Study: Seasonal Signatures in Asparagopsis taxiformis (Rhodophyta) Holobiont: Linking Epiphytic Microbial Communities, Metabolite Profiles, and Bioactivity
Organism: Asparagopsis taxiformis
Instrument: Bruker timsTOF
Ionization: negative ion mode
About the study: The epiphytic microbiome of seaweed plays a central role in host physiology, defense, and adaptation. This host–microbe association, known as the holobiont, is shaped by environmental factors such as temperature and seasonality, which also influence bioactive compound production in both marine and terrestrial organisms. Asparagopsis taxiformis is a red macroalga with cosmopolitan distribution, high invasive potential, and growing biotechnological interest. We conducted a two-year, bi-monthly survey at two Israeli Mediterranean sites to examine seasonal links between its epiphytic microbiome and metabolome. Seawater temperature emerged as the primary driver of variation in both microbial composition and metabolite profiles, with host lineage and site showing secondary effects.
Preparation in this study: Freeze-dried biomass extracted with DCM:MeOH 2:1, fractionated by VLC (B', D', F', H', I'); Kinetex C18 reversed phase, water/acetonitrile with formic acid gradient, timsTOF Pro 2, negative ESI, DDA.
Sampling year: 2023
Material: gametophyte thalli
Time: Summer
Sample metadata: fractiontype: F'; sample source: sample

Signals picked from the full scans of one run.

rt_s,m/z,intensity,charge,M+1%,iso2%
33,300.792,5.3e3,-,-,-
33,356.844,4.9e3,-,-,-
33,312.823,3.3e3,-,-,-
35,265.822,5.9e3,-,-,-
35,269.818,5.7e3,-,-,-
35,230.831,5.2e3,-,-,-
35,375.605,4.9e3,-,-,-
35,186.956,4.6e3,-,-,-
35,188.904,4.5e3,-,-,-
35,373.607,4.5e3,-,-,-
35,377.603,4.0e3,-,-,-
36,194.898,5.6e3,-,-,-
36,131.003,2.0e3,-,-,-
38,220.996,5.9e3,-,-,-
38,290.972,4.0e3,-,-,-
38,160.977,3.1e3,-,-,-
38,360.977,2.4e3,-,-,-
38,232.929,2.0e3,-,-,-
38,158.998,1.9e3,-,-,-
38,180.933,1.3e3,-,-,-
40,526.600,3.5e3,-,-,-
40,528.598,3.5e3,-,-,-
40,524.603,1.7e3,-,-,-
42,530.596,1.9e3,-,-,-
42,450.670,1.7e3,-,-,-
42,275.870,1.6e3,-,-,-
43,171.899,5.7e3,-,-,-
43,169.902,5.2e3,-,-,-
45,219.885,6.3e3,-,-,-
45,173.897,1.7e3,-,-,-
45,135.923,1.6e3,-,-,-
48,228.851,3.5e3,-,-,-
48,323.856,3.4e3,-,-,-
48,386.738,3.4e3,-,-,-
48,388.736,2.1e3,-,-,-
48,307.843,1.8e3,-,-,-
49,230.849,5.6e3,-,-,-
49,321.858,3.0e3,-,-,-
49,232.847,2.9e3,-,-,-
49,302.683,2.1e3,-,-,-
49,384.741,1.6e3,-,-,-
51,369.844,6.3e3,-,-,-
51,355.829,5.2e3,-,-,-
51,254.818,1.8e3,-,-,-
51,306.679,1.6e3,-,-,-
52,304.681,2.4e3,-,-,-
52,229.888,1.7e3,-,-,-
53,164.940,1.5e3,-,-,-
54,213.899,1.8e3,-,-,-
57,299.858,1.9e3,-,-,-
57,332.845,1.2e3,-,-,-
58,257.849,5.4e3,-,-,-
64,282.870,1.5e3,-,-,-
67,382.818,1.8e3,-,-,-
68,340.912,1.4e3,-,-,-
73,228.813,1.2e3,-,-,-
75,322.863,2.6e3,-,-,-
77,298.902,1.8e3,-,-,-
77,242.849,1.5e3,-,-,-
79,356.842,1.6e3,-,-,-
81,188.904,1.8e3,-,-,-
86,219.907,1.5e3,-,-,-
89,252.893,1.5e3,-,-,-
92,140.919,1.5e3,-,-,-
94,256.891,3.3e3,-,-,-
94,349.757,1.1e3,-,-,-
101,230.811,1.3e3,-,-,-
102,146.025,1.4e3,-,-,-
102,264.926,1.4e3,-,-,-
104,524.602,1.6e3,-,-,-
106,228.814,1.4e3,-,-,-
107,530.596,1.6e3,-,-,-
107,450.670,1.3e3,-,-,-
108,156.943,2.6e3,-,-,-
109,448.672,4.9e3,-,-,-
111,388.835,1.7e3,-,-,-
113,336.754,2.6e3,-,-,-
113,338.752,2.3e3,-,-,-
113,442.677,1.3e3,-,-,-
113,252.752,1.1e3,-,-,-
117,288.887,1.3e3,-,-,-
117,414.683,1.1e3,-,-,-
119,116.951,1.6e3,-,-,-
121,356.844,1.7e3,-,-,-
121,140.919,1.3e3,-,-,-
123,302.683,1.5e3,-,-,-
124,406.760,1.3e3,-,-,-
125,146.025,1.5e3,-,-,-
126,416.681,1.5e3,-,-,-
128,304.681,1.8e3,-,-,-
130,230.811,1.5e3,-,-,-
134,306.679,1.4e3,-,-,-
135,198.954,1.2e3,-,-,-
136,428.827,1.4e3,-,-,-
136,142.917,1.3e3,-,-,-
137,132.982,1.2e3,-,-,-
143,140.919,1.3e3,-,-,-
144,198.954,1.3e3,-,-,-
150,388.834,1.5e3,-,-,-
155,428.827,1.3e3,-,-,-
156,120.910,1.2e3,-,-,-
161,306.678,1.3e3,-,-,-
162,122.968,1.6e3,-,-,-
165,288.887,1.7e3,-,-,-
167,116.951,1.6e3,-,-,-
167,264.926,1.4e3,-,-,-
167,306.897,1.3e3,-,-,-
167,302.683,1.2e3,-,-,-
169,142.917,1.3e3,-,-,-
179,302.683,1.6e3,-,-,-
180,262.908,1.1e3,-,-,-
185,120.910,1.2e3,-,-,-
188,294.905,1.1e3,-,-,-
192,428.826,1.1e3,-,-,-
193,222.915,4.3e3,-,-,-
194,306.678,1.2e3,-,-,-
197,302.683,1.3e3,-,-,-
197,118.912,1.1e3,-,-,-
200,120.910,1.1e3,-,-,-
206,306.898,1.3e3,-,-,-
209,142.917,1.5e3,-,-,-
214,250.813,2.1e3,-,-,-
215,306.678,1.1e3,-,-,-
216,116.951,1.3e3,-,-,-
219,248.815,2.7e3,-,-,-
224,160.922,1.3e3,-,-,-
227,394.851,2.2e3,-,-,-
229,294.844,2.1e3,-,-,-
230,541.628,5.7e3,-,-,-
232,547.622,5.3e3,-,-,-
232,523.618,1.6e3,-,-,-
233,338.834,1.3e3,-,-,-
233,589.615,1.3e3,-,-,-
233,549.620,1.2e3,-,-,-
234,328.880,2.8e3,-,-,-
234,292.846,1.9e3,-,-,-
235,539.631,1.3e3,-,-,-
236,312.914,1.2e3,-,-,-
237,272.823,3.6e3,-,-,-
237,525.616,2.4e3,-,-,-
238,593.611,1.3e3,-,-,-
239,527.614,2.4e3,-,-,-
239,296.842,1.2e3,-,-,-
244,400.869,1.4e3,-,-,-
247,346.779,1.2e3,-,-,-
249,274.813,3.6e3,-,-,-
251,416.749,1.5e3,-,-,-
252,278.808,5.4e3,-,-,-
252,414.751,3.3e3,-,-,-
253,197.009,2.3e3,-,-,-
253,162.901,1.5e3,-,-,-
255,374.688,1.6e3,-,-,-
256,412.753,1.6e3,-,-,-
257,420.188,3.3e3,-,-,-
257,396.741,1.7e3,-,-,-
258,226.874,1.1e3,-,-,-
260,164.899,1.6e3,-,-,-
261,526.667,3.3e3,-,-,-
261,286.738,1.7e3,-,-,-
263,528.665,3.6e3,-,-,-
263,210.888,2.2e3,-,-,-
264,524.668,2.2e3,-,-,-
264,424.673,1.4e3,-,-,-
264,568.573,1.3e3,-,-,-
265,570.571,1.7e3,-,-,-
266,442.660,3.0e3,-,-,-
267,444.657,3.5e3,-,-,-
267,446.656,2.4e3,-,-,-
267,162.902,1.6e3,-,-,-
268,806.441,4.5e3,-,-,-
268,201.025,1.2e3,-,-,-
269,802.445,1.4e3,-,-,-
269,810.436,1.3e3,-,-,-
270,804.443,3.4e3,-,-,-
270,352.850,1.8e3,-,-,-
270,530.664,1.3e3,-,-,-
271,282.776,2.0e3,-,-,-
271,308.859,1.4e3,-,-,-
272,508.589,4.9e3,-,-,-
272,510.586,4.6e3,-,-,-
272,422.690,3.2e3,-,-,-
272,506.591,2.6e3,-,-,-
272,512.585,2.6e3,-,-,-
272,284.774,1.7e3,-,-,-
272,512.653,1.3e3,-,-,-
273,808.438,3.1e3,-,-,-
273,246.927,1.1e3,-,-,-
275,276.810,2.2e3,-,-,-
275,390.765,1.2e3,-,-,-
277,380.716,1.3e3,-,-,-
281,316.814,2.1e3,-,-,-
282,290.766,4.5e3,-,-,-
282,362.733,2.1e3,-,-,-
282,120.022,1.5e3,-,-,-
283,304.831,4.3e3,-,-,-
283,368.727,2.7e3,-,-,-
283,302.834,2.4e3,-,-,-
283,382.743,1.9e3,-,-,-
284,380.745,4.2e3,-,-,-
284,306.829,2.3e3,-,-,-
